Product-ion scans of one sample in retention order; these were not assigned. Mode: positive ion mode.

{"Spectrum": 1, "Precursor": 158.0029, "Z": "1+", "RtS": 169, "mz": [153.956, 146.961, 135.945, 128.951, 125.961, 125.003, 106.992, 97.008, 78.997], "rel": [47, 93, 66, 127, 32, 1000, 439, 392, 88]}

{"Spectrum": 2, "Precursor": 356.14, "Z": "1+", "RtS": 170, "mz": [340.105, 339.148, 339.107, 338.123, 322.093, 321.134, 321.099, 311.119, 303.123, 303.087, 293.104, 279.087, 275.090, 257.117, 247.096, 231.102, 219.102, 215.107, 205.086, 203.107, 201.091, 189.091, 187.075, 175.076, 173.096, 159.081, 145.102, 109.065], "rel": [355, 389, 1000, 651, 431, 498, 881, 517, 630, 383, 900, 399, 594, 406, 548, 384, 338, 365, 367, 449, 423, 376, 346, 379, 375, 335, 334, 346]}

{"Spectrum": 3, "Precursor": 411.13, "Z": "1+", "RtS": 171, "mz": [395.136, 394.159, 394.108, 393.120, 377.125, 376.150, 376.106, 375.107, 366.123, 365.128, 359.113, 349.133, 349.093, 348.110, 347.113, 331.119, 329.103, 313.107, 285.111, 273.114, 259.096, 243.102, 241.122, 213.091, 197.096, 189.091, 173.096, 83.049], "rel": [705, 584, 701, 1000, 945, 649, 572, 531, 412, 431, 554, 479, 401, 409, 638, 614, 444, 444, 516, 391, 418, 526, 383, 453, 406, 433, 399, 378]}

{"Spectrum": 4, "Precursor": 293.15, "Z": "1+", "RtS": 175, "mz": [293.150, 276.123, 276.088, 275.138, 275.102, 261.125, 258.112, 249.123, 248.126, 248.092, 247.145, 234.112, 233.093, 232.097, 231.149, 230.118, 206.118, 204.102, 202.123, 187.112, 161.096, 138.092, 124.075, 119.086, 110.060, 109.065, 107.086, 91.054], "rel": [1000, 236, 49, 231, 93, 72, 54, 87, 64, 51, 101, 45, 39, 44, 42, 70, 151, 56, 48, 48, 43, 44, 64, 40, 54, 44, 37, 39]}

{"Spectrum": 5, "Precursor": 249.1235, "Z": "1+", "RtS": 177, "mz": [249.123, 232.116, 231.113, 216.089, 203.119, 188.094], "rel": [505, 193, 1000, 92, 60, 43]}

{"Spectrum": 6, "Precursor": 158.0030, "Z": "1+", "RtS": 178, "mz": [153.956, 146.961, 135.945, 128.951, 125.961, 125.002, 106.992, 97.008, 78.997], "rel": [49, 91, 65, 130, 33, 1000, 446, 402, 96]}

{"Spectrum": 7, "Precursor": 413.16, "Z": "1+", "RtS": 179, "mz": [397.160, 397.114, 396.126, 395.141, 379.146, 379.098, 378.121, 377.125, 361.130, 361.090, 351.147, 351.104, 350.127, 349.130, 343.118, 333.134, 333.097, 332.116, 331.118, 317.103, 315.123, 289.107, 287.091, 271.097, 243.101, 227.107, 215.107, 213.091], "rel": [464, 591, 631, 388, 655, 1000, 699, 430, 802, 539, 528, 453, 377, 337, 359, 607, 736, 363, 391, 336, 579, 323, 432, 362, 423, 442, 432, 383]}

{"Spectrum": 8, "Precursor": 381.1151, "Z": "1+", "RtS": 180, "mz": [381.120, 365.125, 364.145, 364.105, 363.151, 363.108, 349.139, 347.112, 346.131, 346.093, 345.137, 345.100, 337.137, 336.148, 336.110, 335.114, 319.123, 318.136, 318.098, 317.104, 301.107, 290.104, 289.108, 271.097, 255.102, 215.107, 201.091, 173.096], "rel": [1000, 512, 727, 365, 432, 604, 206, 335, 393, 210, 255, 212, 226, 215, 216, 254, 268, 341, 369, 355, 198, 191, 252, 235, 231, 243, 229, 234]}

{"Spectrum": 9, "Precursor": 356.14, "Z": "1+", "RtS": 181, "mz": [339.107, 338.121, 321.134, 321.097, 311.159, 311.113, 311.001, 303.122, 293.104, 292.119, 275.126, 275.091, 257.118, 247.096, 231.102, 229.085, 219.102, 215.107, 205.086, 191.071, 189.090, 185.095, 182.081, 173.096, 161.097, 159.081, 111.044, 89.060], "rel": [1000, 650, 597, 901, 640, 448, 556, 614, 913, 401, 479, 699, 417, 631, 600, 437, 548, 481, 518, 406, 554, 437, 556, 432, 516, 414, 429, 410]}

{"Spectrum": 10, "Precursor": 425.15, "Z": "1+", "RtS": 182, "mz": [425.144, 409.153, 409.113, 408.127, 407.144, 391.147, 391.103, 390.119, 389.129, 379.143, 373.129, 363.146, 363.108, 362.126, 361.132, 345.134, 344.116, 343.119, 327.123, 315.123, 299.128, 283.096, 273.113, 255.102, 253.121, 239.107, 201.091, 199.112], "rel": [1000, 276, 381, 662, 771, 489, 449, 568, 462, 363, 346, 315, 318, 369, 418, 428, 320, 275, 368, 292, 324, 300, 307, 386, 275, 281, 291, 290]}

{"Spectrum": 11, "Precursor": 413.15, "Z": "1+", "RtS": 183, "mz": [397.160, 397.105, 396.130, 379.144, 379.097, 378.121, 377.125, 361.129, 361.092, 351.108, 350.127, 349.127, 343.118, 333.129, 333.100, 315.123, 305.102, 287.128, 285.112, 281.099, 259.096, 243.101, 231.103, 227.108, 215.107, 201.091, 162.041, 136.062], "rel": [216, 310, 280, 525, 474, 332, 239, 434, 336, 342, 271, 220, 218, 327, 340, 375, 273, 266, 215, 656, 229, 278, 254, 229, 230, 233, 751, 1000]}

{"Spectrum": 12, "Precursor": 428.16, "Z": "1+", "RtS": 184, "mz": [411.126, 394.114, 393.156, 393.116, 375.145, 375.104, 365.123, 347.150, 347.113, 333.098, 329.138, 329.101, 319.119, 301.143, 301.108, 287.092, 285.112, 273.112, 255.101, 243.101, 239.107, 227.107, 217.086, 215.106, 213.091, 173.096, 159.066, 127.039], "rel": [727, 382, 296, 1000, 410, 812, 759, 343, 747, 257, 348, 557, 308, 263, 359, 255, 265, 311, 260, 262, 299, 289, 270, 256, 334, 273, 334, 462]}

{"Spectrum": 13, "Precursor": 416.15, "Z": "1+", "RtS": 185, "mz": [399.121, 382.120, 381.157, 381.118, 363.146, 363.107, 353.123, 353.086, 345.134, 345.096, 336.111, 335.112, 318.104, 317.138, 317.101, 307.117, 289.107, 273.112, 271.097, 247.096, 243.101, 229.085, 199.111, 189.091, 147.091, 111.044, 109.065, 95.049], "rel": [324, 350, 224, 1000, 276, 952, 470, 245, 353, 285, 251, 812, 239, 286, 582, 241, 371, 308, 399, 229, 292, 323, 252, 251, 250, 304, 231, 239]}

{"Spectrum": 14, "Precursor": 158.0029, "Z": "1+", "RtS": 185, "mz": [153.956, 146.961, 135.945, 128.951, 125.961, 125.002, 106.992, 97.008, 78.997], "rel": [48, 86, 66, 121, 32, 1000, 446, 399, 92]}

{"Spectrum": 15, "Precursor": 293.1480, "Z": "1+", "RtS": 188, "mz": [293.149, 276.123, 276.087, 275.138, 275.102, 261.123, 258.112, 249.123, 248.126, 248.093, 247.143, 247.107, 234.113, 232.133, 232.097, 230.117, 203.107, 188.107, 187.112, 173.096, 159.117, 159.081, 152.070, 145.101, 136.076, 124.076, 122.060, 110.060], "rel": [1000, 231, 66, 259, 85, 87, 59, 70, 76, 58, 64, 43, 52, 47, 45, 73, 50, 45, 47, 44, 62, 44, 46, 50, 52, 82, 42, 56]}

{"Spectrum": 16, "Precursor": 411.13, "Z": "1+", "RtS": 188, "mz": [411.129, 395.133, 394.160, 394.115, 393.117, 377.123, 376.148, 376.098, 375.104, 359.111, 349.130, 348.146, 347.113, 331.156, 331.117, 329.101, 313.107, 303.122, 301.107, 285.112, 269.117, 257.117, 255.101, 241.086, 231.100, 227.107, 213.090, 185.096], "rel": [979, 744, 578, 616, 1000, 932, 486, 501, 504, 499, 597, 389, 497, 390, 740, 502, 500, 386, 490, 616, 393, 470, 389, 435, 390, 397, 463, 429]}

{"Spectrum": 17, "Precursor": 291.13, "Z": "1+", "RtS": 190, "mz": [291.133, 275.138, 274.146, 274.108, 273.159, 273.123, 260.111, 259.108, 256.096, 246.110, 245.126, 232.116, 231.113, 230.118, 228.103, 218.118, 203.106, 202.122, 201.091, 200.107, 185.096, 171.117, 159.117, 157.043, 131.085, 124.076, 109.065, 107.085], "rel": [1000, 40, 72, 129, 49, 120, 145, 656, 42, 73, 77, 213, 976, 41, 66, 42, 42, 43, 41, 42, 35, 38, 42, 67, 37, 59, 43, 60]}

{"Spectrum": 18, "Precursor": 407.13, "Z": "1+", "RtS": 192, "mz": [407.135, 391.143, 390.166, 390.122, 389.170, 389.127, 373.135, 372.147, 372.109, 371.117, 363.154, 362.128, 361.136, 347.122, 345.142, 344.117, 343.120, 315.125, 298.110, 297.113, 283.134, 273.114, 203.070, 183.117, 173.096, 137.060, 135.081, 83.049], "rel": [1000, 159, 304, 296, 127, 342, 64, 135, 123, 153, 144, 127, 134, 121, 155, 168, 164, 105, 124, 96, 63, 65, 101, 105, 62, 114, 117, 111]}

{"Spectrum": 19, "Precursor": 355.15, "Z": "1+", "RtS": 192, "mz": [339.147, 339.109, 338.124, 337.137, 321.133, 321.098, 320.115, 319.119, 311.160, 310.125, 303.122, 293.100, 292.118, 291.124, 275.128, 273.112, 257.116, 245.117, 231.101, 229.121, 215.107, 203.106, 189.091, 187.112, 173.096, 159.080, 157.101, 145.101], "rel": [319, 521, 1000, 642, 573, 453, 507, 419, 732, 438, 446, 405, 640, 443, 496, 398, 336, 419, 363, 385, 321, 375, 397, 327, 370, 372, 358, 332]}

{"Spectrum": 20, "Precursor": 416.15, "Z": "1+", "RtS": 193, "mz": [399.121, 382.118, 381.157, 381.116, 364.108, 363.150, 363.108, 353.123, 345.097, 335.112, 321.097, 317.139, 317.102, 307.119, 289.107, 289.070, 275.127, 275.092, 271.097, 247.097, 227.107, 213.091, 203.106, 189.091, 133.086, 109.065, 89.060, 83.049], "rel": [398, 231, 278, 999, 258, 530, 887, 481, 232, 1000, 319, 288, 588, 280, 296, 249, 228, 295, 238, 251, 335, 228, 253, 257, 256, 236, 289, 245]}

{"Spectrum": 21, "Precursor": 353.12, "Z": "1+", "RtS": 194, "mz": [337.134, 336.147, 336.109, 335.157, 335.119, 319.120, 318.135, 318.099, 317.105, 309.144, 308.110, 307.124, 290.103, 289.108, 273.111, 271.096, 261.111, 246.112, 245.118, 219.100, 215.107, 203.107, 201.090, 187.110, 173.096, 161.096, 159.117, 159.080], "rel": [384, 730, 1000, 402, 880, 335, 375, 501, 413, 525, 367, 500, 500, 562, 313, 324, 310, 311, 300, 313, 346, 304, 387, 338, 354, 316, 313, 401]}

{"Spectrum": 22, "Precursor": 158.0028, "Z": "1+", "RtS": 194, "mz": [153.956, 146.961, 135.945, 128.951, 125.003, 106.992, 97.008, 78.997], "rel": [46, 91, 64, 127, 1000, 448, 408, 91]}

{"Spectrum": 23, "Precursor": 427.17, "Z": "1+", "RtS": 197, "mz": [411.127, 410.151, 409.117, 393.157, 393.115, 392.140, 391.104, 375.148, 375.105, 365.121, 363.108, 357.134, 347.151, 347.112, 329.138, 329.101, 319.117, 303.123, 301.143, 301.106, 285.112, 273.112, 259.097, 243.102, 231.102, 215.106, 213.091, 189.091], "rel": [585, 348, 246, 472, 1000, 381, 252, 474, 605, 603, 273, 244, 414, 590, 358, 497, 242, 260, 265, 321, 311, 276, 262, 244, 277, 284, 261, 259]}

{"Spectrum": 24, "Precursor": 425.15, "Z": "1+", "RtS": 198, "mz": [409.161, 409.112, 408.127, 407.136, 391.144, 391.093, 390.117, 389.125, 373.131, 363.108, 362.128, 361.134, 345.134, 345.097, 343.118, 333.098, 327.122, 317.138, 315.123, 301.108, 299.127, 281.117, 255.101, 227.107, 215.107, 213.091, 185.096, 159.081], "rel": [774, 480, 947, 762, 1000, 744, 514, 676, 698, 520, 391, 495, 812, 451, 512, 402, 474, 388, 401, 521, 541, 416, 518, 602, 402, 433, 416, 392]}

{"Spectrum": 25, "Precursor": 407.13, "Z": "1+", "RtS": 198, "mz": [407.135, 391.148, 390.162, 390.113, 389.170, 389.125, 373.131, 372.111, 371.116, 363.153, 362.127, 361.132, 345.137, 344.117, 343.121, 325.107, 298.109, 279.102, 255.102, 253.122, 239.107, 183.117, 159.081, 153.055, 137.060, 125.060, 95.049, 83.049], "rel": [1000, 134, 280, 215, 164, 355, 123, 104, 144, 179, 135, 140, 131, 161, 162, 109, 105, 126, 102, 99, 118, 141, 102, 108, 117, 99, 140, 100]}

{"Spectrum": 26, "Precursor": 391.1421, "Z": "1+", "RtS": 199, "mz": [391.148, 374.170, 374.124, 373.134, 357.119, 346.132, 345.139, 339.107, 329.149, 328.120, 327.122, 311.112, 264.091, 245.099, 182.050, 173.096, 167.034, 150.027, 149.023, 116.071], "rel": [263, 55, 91, 63, 40, 48, 33, 40, 32, 39, 35, 30, 36, 41, 43, 34, 92, 99, 1000, 49]}

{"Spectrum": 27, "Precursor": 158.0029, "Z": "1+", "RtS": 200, "mz": [153.956, 146.961, 135.945, 128.951, 125.002, 106.992, 97.008, 78.997], "rel": [48, 86, 67, 125, 1000, 453, 420, 99]}

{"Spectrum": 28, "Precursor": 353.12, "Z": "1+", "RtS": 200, "mz": [353.125, 337.132, 336.146, 336.108, 335.159, 335.118, 319.119, 318.135, 318.098, 317.106, 309.146, 308.114, 307.119, 290.136, 290.105, 289.109, 273.113, 261.111, 243.101, 229.122, 229.086, 215.106, 203.107, 201.090, 185.096, 175.075, 173.096, 124.076], "rel": [1000, 450, 573, 688, 333, 685, 361, 321, 408, 292, 438, 346, 316, 276, 325, 428, 280, 244, 346, 271, 284, 282, 294, 263, 277, 235, 288, 253]}

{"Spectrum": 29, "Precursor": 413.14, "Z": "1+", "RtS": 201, "mz": [413.136, 397.156, 396.125, 395.141, 379.142, 379.094, 378.120, 377.124, 361.129, 361.090, 351.146, 351.107, 349.130, 343.118, 333.133, 333.097, 331.118, 315.122, 287.127, 287.091, 269.116, 259.095, 243.102, 241.123, 229.123, 227.106, 215.107, 201.090], "rel": [432, 451, 345, 382, 1000, 540, 441, 333, 706, 380, 330, 430, 346, 300, 659, 453, 349, 618, 490, 298, 307, 344, 332, 296, 320, 339, 294, 292]}

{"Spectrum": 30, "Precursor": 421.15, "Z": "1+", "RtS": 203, "mz": [421.153, 405.165, 405.116, 404.186, 404.137, 403.145, 386.125, 385.136, 376.145, 375.147, 362.128, 358.132, 357.137, 357.098, 343.121, 329.141, 311.129, 297.112, 265.123, 251.106, 201.091, 189.091, 147.081, 135.080, 125.060, 124.076, 109.065, 95.049], "rel": [1000, 184, 116, 112, 493, 385, 157, 153, 219, 171, 88, 184, 150, 84, 93, 130, 192, 153, 93, 140, 158, 94, 156, 92, 89, 160, 181, 89]}

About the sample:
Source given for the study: environmental samples
MS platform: Q Exactive
Preparation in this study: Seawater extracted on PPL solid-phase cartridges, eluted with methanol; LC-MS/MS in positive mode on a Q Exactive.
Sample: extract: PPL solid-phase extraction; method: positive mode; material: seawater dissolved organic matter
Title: Marine DOM Hawaii K-Bay Survey
Accession: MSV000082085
